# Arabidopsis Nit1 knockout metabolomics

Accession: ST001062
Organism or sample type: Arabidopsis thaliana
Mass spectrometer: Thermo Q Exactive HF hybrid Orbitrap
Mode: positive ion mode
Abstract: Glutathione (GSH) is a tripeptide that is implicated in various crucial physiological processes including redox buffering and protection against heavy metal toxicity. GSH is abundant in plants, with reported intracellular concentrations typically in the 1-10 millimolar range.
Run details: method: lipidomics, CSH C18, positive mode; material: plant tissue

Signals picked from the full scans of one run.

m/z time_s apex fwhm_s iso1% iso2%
143.3728 259 1.2e6 3 - -
143.6205 259 7.8e5 2 - -
425.8017 260 4.0e6 3 59 -
190.8796 260 9.4e5 3 - -
311.2586 260 8.2e5 2 - -
190.8848 260 6.9e5 2 - -
790.5623 261 2.3e6 2 46 -
556.4577 261 1.9e6 3 36 -
918.6145 261 1.7e6 2 59 -
416.3891 261 1.2e6 2 - -
447.3474 261 8.7e5 3 - -
143.8733 261 8.5e5 2 - -
800.5444 261 7.8e5 2 - -
213.1365 261 6.9e5 2 - -
789.5394 261 6.1e5 2 - -
143.8766 261 6.1e5 3 - -
857.5163 261 8.6e5 5 62 -
569.4363 261 6.1e5 2 - -
747.6084 261 5.4e5 3 - -
184.6235 263 3.2e6 3 - -
184.6288 263 2.1e6 3 - -
774.5647 263 1.7e6 3 55 -
597.4881 263 1.6e6 3 42 -
184.8743 263 1.4e6 3 - -
184.8795 263 9.1e5 3 - -
716.5684 263 5.1e6 3 37 -
752.5227 263 4.6e6 3 48 -
641.5147 263 3.0e6 2 37 -
549.4884 263 1.1e6 2 39 -
926.5367 263 7.7e5 3 35 -
784.5476 263 5.9e5 3 - -
575.4637 263 5.1e5 2 - -
760.4877 263 2.2e6 2 49 -
341.3055 263 1.5e6 3 25 -
944.6317 263 1.4e6 3 53 17
702.5519 263 8.2e5 3 48 -
427.3784 263 5.7e5 3 - -
411.7861 264 1.2e6 5 53 -
822.5653 264 3.7e6 3 51 16
930.6167 264 1.5e6 2 66 22
759.5025 264 1.2e6 2 - -
601.4844 264 6.2e5 3 - -
854.6272 264 5.6e5 4 - -
209.0811 264 5.2e5 5 - -
702.5033 264 5.1e5 5 49 -
228.1051 264 5.0e5 11 - -
785.5184 265 3.9e6 3 49 12
935.5719 265 2.7e6 3 53 26
949.5874 265 1.4e6 3 46 25
771.5023 265 1.3e6 3 52 -
131.1625 265 1.3e6 11 - -
601.5198 265 1.1e6 6 - -
878.5764 265 8.3e5 5 46 -
156.1133 265 8.2e5 13 - -
906.6189 265 6.8e5 3 54 -
961.5872 265 6.7e5 3 38 -
350.2547 265 6.3e5 11 - -
478.3901 265 5.5e5 7 - -
905.5802 265 1.9e6 3 43 -
911.5720 265 1.5e6 3 50 15
187.0618 265 8.4e5 11 - -
436.3426 265 7.4e5 7 - -
200.0740 265 6.8e5 12 - -
159.0112 265 5.4e5 11 - -
782.4973 266 1.8e6 3 42 12
236.1679 266 1.7e6 14 - -
700.4925 266 4.6e6 3 44 -
194.1542 266 1.8e6 19 15 -
163.1330 266 1.6e6 10 11 -
301.1412 266 1.3e6 6 22 -
366.2643 266 9.0e5 11 - -
693.4478 266 6.4e5 4 40 26
722.4741 266 5.5e5 3 29 -
214.1019 267 1.2e6 13 - -
214.0994 267 9.3e5 10 - -
770.5808 267 1.2e6 3 51 -
187.0577 267 5.4e5 10 - -
324.2173 268 2.7e6 9 22 -
563.4679 268 1.4e6 3 35 6
300.1449 268 8.8e5 12 - -
755.4852 268 5.4e5 2 - -
916.6081 268 5.3e5 3 46 -
762.5539 268 2.5e6 3 49 -
719.4629 268 7.3e5 4 - -
767.5074 268 5.4e5 2 61 -
531.4085 269 2.3e6 2 31 -
750.5306 269 1.7e6 2 32 -
561.4876 269 1.6e6 3 39 -
599.5042 269 7.2e5 8 39 -
867.5281 269 6.6e5 2 56 -
242.1209 269 6.4e5 11 - -
547.4726 269 6.4e5 3 - -
697.4814 269 6.2e5 5 29 -
736.5129 269 5.8e5 2 40 -
733.5485 269 5.6e5 2 - -
395.3313 269 6.7e5 3 32 -
872.6024 270 2.8e6 3 53 14
698.5013 270 1.7e6 3 51 -
726.5071 270 1.5e6 4 53 -
906.6175 270 1.2e6 3 80 20
630.5104 270 6.4e5 4 35 -
769.5004 270 4.5e6 4 48 -
543.4929 270 1.1e6 3 37 -
970.6476 270 9.9e5 3 47 -
612.5355 270 9.4e5 5 - -
881.5235 270 6.9e5 2 55 -
191.1326 270 5.2e5 3 - -
424.7940 271 1.9e6 3 53 -
591.4992 271 1.1e6 3 - -
219.0478 271 6.8e5 10 - -
188.0550 271 5.1e5 10 - -
444.4205 271 2.8e6 3 32 -
397.3470 271 2.6e6 3 40 -
786.5047 271 1.9e6 3 51 18
429.3732 271 1.6e6 4 37 -
812.5811 271 1.1e6 4 45 19
816.6512 271 1.1e6 5 36 -
131.1625 271 1.1e6 4 - -
406.7941 271 7.2e5 3 53 -
596.5411 271 5.2e5 3 47 -
784.5555 272 2.7e6 3 56 -
409.3833 272 1.2e6 3 33 -
806.5783 272 8.8e5 3 40 -
734.5801 272 6.9e5 3 39 -
160.0230 272 5.4e5 13 - -
426.4100 272 5.0e5 2 - -
878.5776 272 3.1e6 3 55 20
747.6054 272 7.3e5 3 - -
601.5197 272 4.6e6 3 40 10
796.5962 272 3.7e6 2 47 11
861.5507 272 1.7e6 3 - -
214.0803 272 1.3e6 9 - -
445.3679 272 9.8e5 2 46 -
806.5340 272 8.2e5 6 - -
616.4944 272 5.6e5 2 - -
774.5633 272 5.5e5 2 - -
800.6550 272 5.3e5 2 - -
688.4922 273 4.1e6 10 48 -
214.0778 273 1.4e6 13 - -
403.7706 273 8.7e5 5 63 -
216.0948 273 7.9e5 13 - -
718.5394 273 6.3e5 2 - -
563.4678 273 3.5e6 4 30 -
337.2740 273 2.7e6 3 - -
309.2429 273 1.6e6 2 - -
192.3881 273 6.3e5 3 - -
192.1371 274 1.3e6 3 - -
192.1424 274 7.3e5 3 - -
571.4721 274 2.9e6 3 46 -
189.6366 274 2.5e6 4 - -
757.9406 274 6.5e5 3 - -
304.2093 276 2.2e6 6 - -
573.4880 276 4.1e6 2 42 -
233.1607 276 1.7e6 3 - -
233.4046 276 1.5e6 3 - -
124.9999 276 1.4e6 2 - -
233.1535 277 2.5e6 3 - -
776.5797 277 1.3e6 2 - -
786.5306 277 4.4e6 4 40 -
196.1460 277 1.2e6 4 - -
804.5532 277 3.9e6 4 44 -
937.5864 278 3.5e6 4 61 -
806.5311 279 4.2e6 2 49 30
413.8016 279 4.0e6 3 40 -
750.5646 279 3.8e6 2 57 -
336.2617 279 2.4e6 4 - -
963.6040 279 2.4e6 2 88 -
689.4972 279 1.7e6 2 - -
891.5639 279 1.6e6 3 66 -
339.2901 279 1.4e6 3 - -
756.7037 279 1.3e6 2 - -
781.5596 279 1.3e6 2 - -
726.5066 279 1.2e6 2 - -
589.5183 279 1.1e6 2 - -
403.7709 279 6.8e5 2 - -
787.5812 279 6.7e5 2 - -
793.5661 279 6.5e5 3 - -
217.0889 279 1.1e6 26 - -
198.6469 280 3.7e6 3 - -
198.8917 280 3.2e6 3 - -
198.8976 280 1.9e6 3 - -
777.5535 280 2.6e6 3 46 -
821.5890 280 2.3e6 4 - -
137.3694 280 1.3e6 3 - -
677.6030 280 9.5e5 7 - -
184.6290 280 9.0e5 3 - -
137.3727 280 9.0e5 3 - -
311.2589 280 7.0e5 2 - -
184.6338 280 5.1e5 3 - -
743.4852 281 1.2e6 3 - -
304.2089 281 7.3e5 3 - -
695.6132 281 1.1e6 5 57 -
179.1387 281 9.1e5 2 - -
186.1354 281 8.7e5 2 - -
179.1434 281 7.1e5 2 - -
815.5068 281 6.7e5 4 - -
186.1404 281 6.2e5 2 - -
216.0953 282 9.4e5 18 - -
601.5197 282 5.1e5 2 - -
159.0305 282 8.5e5 3 - -
